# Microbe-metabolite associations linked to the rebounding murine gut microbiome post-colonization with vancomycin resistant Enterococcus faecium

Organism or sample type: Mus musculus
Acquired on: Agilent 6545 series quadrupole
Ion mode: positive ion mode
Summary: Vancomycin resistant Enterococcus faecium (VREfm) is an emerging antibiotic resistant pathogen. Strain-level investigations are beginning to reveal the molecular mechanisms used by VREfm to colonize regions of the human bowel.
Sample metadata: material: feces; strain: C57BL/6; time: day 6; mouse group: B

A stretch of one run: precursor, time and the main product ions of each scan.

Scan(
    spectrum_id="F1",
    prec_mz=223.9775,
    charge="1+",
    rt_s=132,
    ions=[(58.0640,26),(60.0804,23),(79.0532,49),(93.0708,69),(96.0346,19),(106.0460,22),(119.0483,28),(165.0543,100),(180.1358,42),(182.9550,23),(182.9735,34),(188.0687,27),(207.1531,25),(223.9751,30)]
)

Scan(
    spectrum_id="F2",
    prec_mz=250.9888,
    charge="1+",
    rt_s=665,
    ions=[(115.0869,13),(196.9657,3),(223.9768,100),(250.9875,65)]
)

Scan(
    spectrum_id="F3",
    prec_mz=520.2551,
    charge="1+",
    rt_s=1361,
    ions=[(212.0949,80),(309.1653,10),(520.2526,100)]
)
